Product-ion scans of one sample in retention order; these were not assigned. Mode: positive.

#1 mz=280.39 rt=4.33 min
| m/z | rel. int. |
|---|---|
| 113.14 | 10 |
| 136.20 | 28 |
| 160.22 | 4 |
| 188.24 | 100 |
| 206.27 | 16 |
| 220.30 | 33 |
| 248.32 | 10 |
| 262.37 | 5 |
| 280.38 | 69 |
| 280.43 | 15 |
| 280.47 | 25 |

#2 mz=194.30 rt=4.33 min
| m/z | rel. int. |
|---|---|
| 58.12 | 2 |
| 71.01 | 1 |
| 85.16 | 3 |
| 102.12 | 2 |
| 112.08 | 3 |
| 130.11 | 1 |
| 130.15 | 4 |
| 135.18 | 15 |
| 136.21 | 7 |
| 148.17 | 2 |
| 148.22 | 3 |
| 149.19 | 5 |
| 149.21 | 3 |
| 150.20 | 5 |
| 150.24 | 3 |
| 153.21 | 4 |
| 162.24 | 4 |
| 167.22 | 29 |
| 173.54 | 4 |
| 179.26 | 6 |
| 181.13 | 1 |
| 194.27 | 10 |
| 194.30 | 100 |
| 194.31 | 28 |
| 194.35 | 8 |

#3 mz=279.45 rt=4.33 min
| m/z | rel. int. |
|---|---|
| 69.10 | 6 |
| 111.15 | 19 |
| 113.14 | 10 |
| 136.20 | 27 |
| 147.24 | 24 |
| 149.17 | 10 |
| 188.24 | 100 |
| 191.26 | 10 |
| 201.25 | 6 |
| 206.27 | 15 |
| 219.27 | 12 |
| 219.28 | 21 |
| 220.30 | 32 |
| 221.26 | 13 |
| 234.34 | 5 |
| 248.32 | 10 |
| 248.34 | 5 |
| 261.33 | 7 |
| 261.38 | 11 |
| 262.37 | 10 |
| 279.37 | 44 |
| 279.41 | 41 |
| 279.45 | 18 |

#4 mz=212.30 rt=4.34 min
| m/z | rel. int. |
|---|---|
| 69.10 | 5 |
| 80.92 | 5 |
| 81.15 | 15 |
| 85.04 | 9 |
| 89.04 | 30 |
| 93.16 | 10 |
| 95.18 | 14 |
| 97.12 | 15 |
| 107.07 | 7 |
| 110.17 | 22 |
| 124.20 | 10 |
| 130.11 | 6 |
| 138.19 | 19 |
| 146.85 | 6 |
| 148.14 | 4 |
| 152.26 | 12 |
| 166.25 | 10 |
| 170.25 | 54 |
| 171.27 | 15 |
| 194.31 | 9 |
| 194.35 | 14 |
| 212.25 | 16 |
| 212.30 | 29 |
| 212.34 | 36 |
| 212.36 | 100 |
| 212.37 | 86 |

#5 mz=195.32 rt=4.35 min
| m/z | rel. int. |
|---|---|
| 72.01 | 7 |
| 73.01 | 28 |
| 79.13 | 14 |
| 89.15 | 77 |
| 91.04 | 13 |
| 93.16 | 19 |
| 107.19 | 19 |
| 110.07 | 20 |
| 113.08 | 8 |
| 114.08 | 73 |
| 127.17 | 6 |
| 132.10 | 14 |
| 133.22 | 21 |
| 135.18 | 15 |
| 135.21 | 18 |
| 138.20 | 82 |
| 146.84 | 6 |
| 146.85 | 10 |
| 149.24 | 22 |
| 154.10 | 9 |
| 177.28 | 17 |
| 177.31 | 12 |
| 195.26 | 12 |
| 195.28 | 100 |
| 195.29 | 13 |
| 195.31 | 23 |
| 195.32 | 20 |
| 195.34 | 27 |

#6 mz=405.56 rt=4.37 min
| m/z | rel. int. |
|---|---|
| 100.17 | 5 |
| 146.23 | 5 |
| 154.21 | 13 |
| 173.54 | 9 |
| 173.55 | 5 |
| 238.32 | 7 |
| 256.35 | 7 |
| 286.39 | 66 |
| 287.39 | 8 |
| 353.44 | 3 |
| 353.47 | 6 |
| 371.50 | 5 |
| 387.54 | 7 |
| 405.53 | 14 |
| 405.57 | 100 |
| 405.61 | 19 |
| 405.64 | 5 |

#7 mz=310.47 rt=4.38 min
| m/z | rel. int. |
|---|---|
| 88.13 | 100 |
| 89.13 | 24 |
| 103.14 | 19 |
| 127.16 | 7 |
| 135.18 | 17 |
| 139.18 | 7 |
| 149.24 | 19 |
| 161.26 | 23 |
| 165.25 | 17 |
| 166.26 | 19 |
| 192.29 | 19 |
| 193.30 | 21 |
| 209.32 | 16 |
| 209.34 | 17 |
| 213.29 | 18 |
| 251.40 | 46 |
| 252.37 | 17 |
| 253.38 | 35 |
| 262.33 | 7 |
| 293.44 | 30 |
| 294.39 | 26 |

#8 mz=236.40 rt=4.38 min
| m/z | rel. int. |
|---|---|
| 81.15 | 2 |
| 148.26 | 3 |
| 154.10 | 1 |
| 162.29 | 2 |
| 163.30 | 10 |
| 164.31 | 4 |
| 173.12 | 1 |
| 176.25 | 2 |
| 176.28 | 2 |
| 177.23 | 1 |
| 177.33 | 2 |
| 190.35 | 2 |
| 204.30 | 2 |
| 218.33 | 4 |
| 218.37 | 3 |
| 236.29 | 1 |
| 236.33 | 4 |
| 236.36 | 21 |
| 236.40 | 100 |
| 236.43 | 17 |

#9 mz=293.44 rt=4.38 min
| m/z | rel. int. |
|---|---|
| 70.13 | 5 |
| 127.16 | 3 |
| 130.21 | 17 |
| 131.15 | 2 |
| 136.21 | 7 |
| 146.20 | 8 |
| 191.23 | 3 |
| 215.33 | 6 |
| 233.36 | 5 |
| 234.34 | 5 |
| 243.35 | 14 |
| 248.37 | 5 |
| 261.38 | 13 |
| 275.37 | 5 |
| 275.41 | 24 |
| 276.40 | 7 |
| 293.40 | 15 |
| 293.44 | 100 |
| 293.48 | 11 |

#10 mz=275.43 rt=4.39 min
| m/z | rel. int. |
|---|---|
| 69.14 | 6 |
| 84.13 | 51 |
| 86.18 | 100 |
| 116.19 | 5 |
| 132.23 | 70 |
| 144.21 | 29 |
| 170.29 | 5 |
| 198.31 | 10 |
| 212.34 | 8 |
| 257.38 | 8 |
| 258.39 | 19 |
| 275.38 | 8 |
| 275.41 | 28 |
| 275.43 | 27 |
| 275.45 | 8 |

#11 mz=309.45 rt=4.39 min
| m/z | rel. int. |
|---|---|
| 59.11 | 14 |
| 88.13 | 100 |
| 132.21 | 15 |
| 149.24 | 26 |
| 160.23 | 16 |
| 165.25 | 30 |
| 190.31 | 14 |
| 191.30 | 18 |
| 192.29 | 34 |
| 208.34 | 19 |
| 250.39 | 50 |
| 252.37 | 39 |
| 265.42 | 28 |
| 291.42 | 24 |
| 309.45 | 80 |
| 309.49 | 34 |

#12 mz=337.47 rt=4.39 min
| m/z | rel. int. |
|---|---|
| 139.18 | 10 |
| 164.23 | 7 |
| 166.21 | 5 |
| 169.22 | 13 |
| 246.36 | 9 |
| 259.36 | 7 |
| 277.39 | 8 |
| 287.39 | 33 |
| 291.42 | 7 |
| 292.41 | 8 |
| 305.42 | 33 |
| 305.45 | 8 |
| 319.45 | 25 |
| 319.48 | 9 |
| 320.43 | 9 |
| 320.47 | 7 |
| 337.47 | 99 |
| 337.51 | 100 |
| 337.55 | 35 |

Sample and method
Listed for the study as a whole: Synechococcus, environmental samples
Acquired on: Orbitrap ID-X
Method: Orbitrap ID-X, positive mode, MS2
Extract: PPL solid-phase extraction
Dataset: DOM Interlab-LCMS 2021 - lab13
MassIVE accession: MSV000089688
